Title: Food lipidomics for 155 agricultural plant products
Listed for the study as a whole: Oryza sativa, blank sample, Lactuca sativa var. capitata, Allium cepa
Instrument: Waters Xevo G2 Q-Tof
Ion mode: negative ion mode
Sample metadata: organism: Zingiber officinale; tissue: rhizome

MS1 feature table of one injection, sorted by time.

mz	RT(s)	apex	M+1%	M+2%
1234.916	414	1.8e2	-	-
130.042	414	2.1e2	-	-
1421.955	414	1.8e2	-	-
697.479	415	6.4e2	-	-
1064.816	415	3.0e2	-	-
1403.023	415	1.7e2	-	-
1196.874	415	3.6e2	-	-
109.045	415	3.5e2	-	-
1169.890	415	1.7e2	-	-
1199.868	415	6.3e2	-	-
1184.847	415	2.7e2	-	-
1082.812	415	2.5e2	-	-
1225.869	415	2.1e2	-	-
1182.842	415	3.8e2	-	-
1095.806	415	3.4e2	-	-
137.009	415	2.0e2	-	-
1224.899	415	1.9e2	-	-
1155.836	416	8.6e2	-	-
1141.864	416	3.7e2	-	-
1170.864	416	2.9e2	-	-
1021.796	416	2.5e2	-	-
1234.953	416	7.3e2	-	-
1445.945	416	3.6e2	-	-
1156.859	416	3.5e2	-	-
136.056	416	2.5e2	-	-
485.276	416	2.3e2	-	-
1096.817	417	3.2e2	-	-
1094.825	417	3.0e2	-	-
1227.893	417	1.7e2	-	-
1169.827	417	2.2e2	-	-
1199.870	418	3.8e2	-	-
669.460	418	2.8e2	-	-
1142.851	418	2.2e2	-	-
1087.801	418	6.3e2	71	33
673.478	418	3.8e2	-	-
1182.865	418	2.7e2	-	-
180.840	418	6.5e2	-	-
883.672	418	1.7e2	-	-
870.623	419	5.4e2	-	-
159.975	419	2.4e2	-	-
694.459	419	1.7e2	-	-
1471.940	419	3.0e2	-	-
1196.898	419	2.8e2	-	-
1110.830	419	2.7e2	-	-
1469.936	419	6.9e2	-	-
1140.849	419	5.7e2	-	-
942.714	419	5.9e2	76	-
299.201	419	5.7e2	-	-
121.040	419	2.0e2	-	-
1212.873	420	5.1e2	65	-
1106.820	420	2.6e2	-	-
693.448	420	1.8e2	-	-
673.488	420	5.2e2	-	-
148.052	420	2.7e2	-	-
734.458	420	2.4e2	-	-
1196.863	420	3.5e2	-	-
1470.953	420	2.8e2	-	-
941.727	420	1.7e2	-	-
159.982	421	3.9e2	-	-
883.696	421	2.5e2	-	-
142.885	421	2.1e2	-	-
1446.930	421	1.8e2	-	-
176.843	421	8.3e2	-	-
1471.947	421	2.5e2	-	-
176.845	422	7.6e2	-	-
158.973	422	6.4e2	-	-
1212.878	422	5.0e2	-	-
1328.935	422	1.9e2	124	-
672.467	422	8.5e2	54	-
1167.824	422	7.7e2	-	-
1094.806	422	6.1e2	77	-
1141.839	422	3.1e2	-	-
1094.821	422	7.4e2	-	-
882.696	422	3.7e2	-	-
1199.879	422	3.3e2	-	-
320.720	422	1.8e2	-	-
1087.800	422	1.7e2	-	-
1138.824	422	2.2e2	-	-
1156.855	422	2.0e2	-	-
1170.879	423	2.3e2	-	-
915.715	423	4.6e2	-	-
1140.854	423	4.0e2	-	-
1380.975	423	2.7e2	-	-
197.808	423	2.4e2	-	-
1196.883	423	5.4e2	-	-
693.446	423	3.7e2	-	-
699.500	423	2.3e2	-	-
144.883	423	3.4e2	-	-
1182.846	423	2.2e2	-	-
123.055	423	2.0e2	-	-
1208.899	424	1.6e2	-	-
1155.830	424	6.8e2	-	-
109.042	424	5.0e2	-	-
148.049	424	2.0e2	-	-
734.463	424	2.8e2	-	-
101.931	424	1.8e2	-	-
1167.839	424	6.4e2	-	-
1136.822	424	5.2e2	69	-
122.035	424	4.9e2	-	-
159.976	424	2.5e2	-	-
133.040	424	2.2e2	-	-
942.705	425	3.5e2	-	-
144.879	425	3.0e2	-	-
1097.846	425	1.8e2	-	-
1027.755	425	8.3e2	89	-
1197.877	425	4.6e2	110	-
1214.883	425	2.5e2	-	-
137.008	425	2.1e2	-	-
1182.872	425	1.8e2	-	-
142.883	425	3.7e2	-	-
121.044	425	3.1e2	-	-
1106.791	425	2.2e2	-	-
1054.774	425	7.4e2	55	45
1168.848	426	6.7e2	-	-
915.731	426	5.4e2	65	-
932.721	426	2.0e2	-	-
1152.821	426	6.5e2	-	-
696.476	426	5.3e2	-	-
1029.764	426	3.8e2	-	-
1218.912	426	1.8e2	-	-
795.621	426	1.7e2	-	-
697.478	427	4.9e2	-	-
1110.838	427	4.8e2	22	-
1470.991	427	1.9e2	-	-
320.720	427	3.5e2	-	-
1040.805	427	1.9e2	-	-
199.802	427	1.9e2	-	-
109.039	427	5.2e2	-	-
1180.844	427	3.3e2	-	-
195.813	427	3.0e2	-	-
136.050	427	3.0e2	-	-
1140.850	427	2.2e2	-	-
1151.759	427	2.0e2	-	-
1197.901	428	3.5e2	-	-
134.035	428	2.1e2	-	-
197.813	428	3.2e2	-	-
1137.849	428	2.9e2	-	-
1054.785	428	4.8e2	69	-
148.054	428	2.3e2	-	-
693.453	428	2.1e2	-	-
144.879	428	4.3e2	-	-
1214.872	429	1.8e2	-	-
1138.835	429	3.4e2	-	-
1035.826	429	2.2e2	-	-
1096.835	429	1.7e2	-	-
758.475	429	1.6e2	-	-
1055.791	429	2.9e2	-	-
699.493	429	2.4e2	-	-
1122.847	429	4.2e2	102	56
144.883	429	3.7e2	-	-
669.445	430	2.4e2	-	-
1080.800	430	6.6e2	-	-
1056.764	430	3.1e2	-	-
1155.863	430	5.7e2	75	-
1424.985	430	5.2e2	-	-
1111.832	430	4.6e2	-	-
1170.861	430	2.7e2	-	-
1183.860	430	2.3e2	-	-
101.934	430	2.0e2	-	-
197.806	430	6.3e2	-	-
195.810	430	3.9e2	-	-
1061.837	430	3.7e2	-	-
1153.817	430	3.4e2	-	-
299.202	431	6.2e2	-	-
1055.776	431	3.0e2	-	-
1177.788	431	2.1e2	-	-
942.724	431	2.0e2	-	-
1155.845	431	7.7e2	-	-
1081.792	431	2.6e2	66	-
1198.898	431	3.7e2	-	-
1062.837	431	3.2e2	-	-
320.719	431	2.1e2	-	-
1180.855	432	7.7e2	-	-
1196.881	432	5.9e2	-	-
159.977	432	1.8e2	-	-
1423.965	432	6.9e2	69	-
1053.778	432	4.6e2	-	-
1110.842	432	3.6e2	-	-
1169.862	432	2.6e2	-	-
144.926	432	1.7e2	-	-
1136.845	432	2.3e2	84	-
758.463	433	2.7e2	-	-
197.811	433	2.9e2	-	-
1156.882	433	2.6e2	-	-
1448.956	433	5.8e2	-	-
697.472	433	3.4e2	-	-
300.201	433	1.8e2	-	-
109.041	434	8.0e2	-	-
699.505	434	3.4e2	-	-
144.880	434	2.6e2	-	-
1208.779	434	2.2e2	-	-
696.470	434	4.9e2	-	-
673.482	434	3.0e2	-	-
943.720	434	1.6e2	-	-
124.051	435	1.7e2	-	-
1197.890	435	4.7e2	-	-
1182.879	435	4.6e2	-	-
1452.983	435	2.9e2	-	-
1089.836	435	2.5e2	-	-
672.474	435	7.1e2	-	-
697.495	435	3.9e2	-	-
195.808	435	3.8e2	-	-
101.936	435	2.2e2	-	-
1061.806	435	1.8e2	-	-
1172.840	435	3.9e2	-	-
134.036	435	2.1e2	-	-
1152.823	436	5.2e2	-	-
956.726	436	2.8e2	-	-
199.804	436	1.6e2	-	-
1155.870	436	5.6e2	-	-
142.880	436	3.7e2	-	-
1168.860	436	3.6e2	-	-
1451.987	436	7.7e2	-	-
696.479	436	4.8e2	-	-
1196.898	436	4.3e2	-	-
1198.884	436	1.7e2	-	-
136.052	436	2.7e2	-	-
324.717	436	2.3e2	-	-
485.274	436	2.1e2	-	-
673.486	437	3.2e2	-	-
109.042	437	2.8e2	-	-
1180.853	437	7.3e2	-	-
1111.849	437	4.3e2	-	-
322.720	437	3.1e2	-	-
1211.889	437	2.5e2	-	-
673.473	437	5.2e2	-	-
299.201	437	4.4e2	-	-
1156.874	437	3.4e2	-	-
221.845	437	2.1e2	-	-
1227.908	437	2.0e2	-	-
1401.974	437	2.5e2	-	-
693.447	437	2.5e2	-	-
1153.837	438	5.6e2	-	-
1447.978	438	4.4e2	84	-
1196.883	438	2.9e2	-	-
1180.848	438	3.6e2	-	-
1090.838	438	3.3e2	-	-
1122.848	438	3.0e2	-	-
1181.878	438	2.9e2	-	-
1155.851	438	3.2e2	-	-
322.713	438	2.4e2	-	-
669.450	439	6.3e2	-	-
124.048	439	1.6e2	-	-
144.880	439	4.7e2	-	-
1167.870	439	2.8e2	-	-
1124.863	439	2.3e2	-	-
1087.841	439	2.0e2	-	-
1168.833	439	3.8e2	-	-
802.557	439	1.9e2	-	-
197.806	439	2.9e2	-	-
136.053	439	2.4e2	-	-
191.018	439	1.9e2	-	-
1112.826	439	1.8e2	-	-
1424.977	440	2.0e2	-	-
1182.857	440	4.7e2	-	-
322.719	440	3.4e2	-	-
1113.872	440	1.9e2	-	-
1451.989	440	3.7e2	-	-
1155.896	440	3.2e2	-	-
1151.840	440	2.8e2	-	-
1139.876	440	2.7e2	-	-
430.633	440	2.0e2	-	-
159.981	441	3.3e2	-	-
1123.871	441	2.8e2	-	-
1171.850	441	2.7e2	-	-
1210.894	441	2.6e2	-	-
1137.868	441	6.1e2	-	-
1089.836	441	3.0e2	-	-
1124.829	441	2.7e2	-	-
883.683	441	2.2e2	-	-
1081.795	441	1.9e2	-	-
148.052	441	1.9e2	-	-
109.039	441	6.8e2	-	-
197.810	441	4.0e2	-	-
1115.877	442	2.0e2	-	-
1029.781	442	7.2e2	-	-
699.492	442	3.1e2	-	-
1170.851	442	2.5e2	-	-
670.459	442	1.8e2	-	-
1399.968	443	6.0e2	-	-
1123.844	443	5.1e2	-	-
507.517	443	4.9e2	50	-
1031.778	443	3.4e2	-	-
1057.802	443	3.2e2	66	-
1153.802	443	2.0e2	-	-
826.561	443	2.0e2	-	-
1447.963	443	3.8e2	89	-
1112.880	443	2.0e2	-	-
669.461	443	4.1e2	-	-
673.477	443	3.6e2	-	-
696.466	443	7.3e2	-	-
673.490	443	6.0e2	-	-
508.513	443	3.0e2	-	-
942.719	443	2.4e2	-	-
1111.857	444	2.6e2	-	-
136.055	444	1.6e2	-	-
1425.983	444	2.4e2	-	-
1197.892	444	1.9e2	-	-
1136.861	444	7.9e2	-	-
219.847	444	3.3e2	-	-
1446.962	444	1.8e2	-	-
507.520	445	4.0e2	-	-
320.718	445	3.5e2	-	-
1170.831	445	3.4e2	-	-
1153.826	445	3.1e2	-	-
1166.851	445	2.2e2	-	-
1423.958	445	1.7e2	-	-
322.711	445	3.3e2	-	-
1448.945	445	6.1e2	-	-
1041.805	445	3.6e2	-	-
1057.793	445	2.4e2	-	-
1067.804	446	2.2e2	-	-
485.286	446	2.1e2	-	-
1108.830	446	7.2e2	-	-
1449.979	446	3.6e2	-	-
1168.850	446	3.1e2	-	-
195.806	446	2.8e2	-	-
1448.969	446	2.1e2	-	-
1125.864	446	2.0e2	-	-
672.471	447	8.0e2	-	-
109.041	447	5.8e2	-	-
1180.865	447	5.5e2	-	-
1137.832	447	2.8e2	-	-
1154.864	447	2.7e2	-	-
219.844	447	2.0e2	-	-
144.886	447	2.7e2	-	-
199.806	447	1.7e2	-	-
694.455	447	1.6e2	-	-
1066.823	448	7.8e2	-	-
1166.852	448	2.4e2	-	-
1111.847	448	2.3e2	-	-
1181.848	448	2.1e2	-	-
180.839	448	8.5e2	-	-
1425.974	448	2.2e2	-	-
144.879	448	4.3e2	-	-
734.458	448	2.8e2	-	-
697.481	448	4.1e2	-	-
136.051	449	3.1e2	-	-
320.723	449	2.6e2	-	-
121.041	449	2.3e2	-	-
320.712	449	4.3e2	-	-
109.037	449	5.3e2	-	-
1169.870	449	4.6e2	-	-
1067.820	449	2.5e2	-	-
870.610	449	1.7e2	-	-
1152.873	449	5.8e2	-	-
1451.985	449	5.6e2	-	-
1138.888	449	5.5e2	-	-
1091.821	449	4.0e2	-	-
1450.956	450	2.6e2	-	-
110.035	450	1.6e2	-	-
299.202	450	6.1e2	-	-
1166.830	450	3.0e2	-	-
1125.882	450	3.0e2	-	-
1447.974	450	2.8e2	-	-
1183.858	450	1.8e2	-	-
219.846	450	1.8e2	-	-
1169.888	450	3.9e2	-	-
428.631	450	2.9e2	-	-
734.442	450	2.7e2	-	-
673.488	451	2.4e2	-	-
1453.013	451	2.9e2	-	-
1426.977	451	2.7e2	-	-
144.882	451	2.2e2	-	-
734.457	451	2.3e2	-	-
696.462	451	6.3e2	-	-
1452.981	451	3.7e2	-	-
106.039	451	2.0e2	-	-
101.934	452	6.3e2	-	-
1447.947	452	4.0e2	-	-
109.041	452	5.5e2	-	-
322.719	452	3.2e2	-	-
1150.877	452	2.6e2	-	-
1116.900	452	2.3e2	-	-
199.805	452	2.3e2	-	-
1224.912	452	2.2e2	-	-
672.473	452	8.0e2	-	-
1137.864	452	4.8e2	-	-
943.768	452	4.5e2	-	-
1197.880	452	3.2e2	-	-
693.453	452	2.9e2	-	-
1445.949	453	1.6e2	-	-
697.483	453	5.8e2	-	-
221.841	453	3.3e2	-	-
859.654	453	2.5e2	-	-
1168.877	453	2.0e2	-	-
137.029	453	1.7e2	-	-
1127.881	453	4.2e2	-	-
944.769	453	4.1e2	30	-
1093.861	453	3.0e2	-	-
1110.845	453	2.9e2	-	-
142.885	453	2.8e2	-	-
1123.861	453	2.0e2	-	-
944.749	453	4.4e2	-	-
934.734	453	1.9e2	-	-
1115.884	454	3.2e2	-	-
136.052	454	2.7e2	-	-
102.932	454	2.7e2	-	-
320.717	454	2.5e2	-	-
1139.884	454	2.2e2	-	-
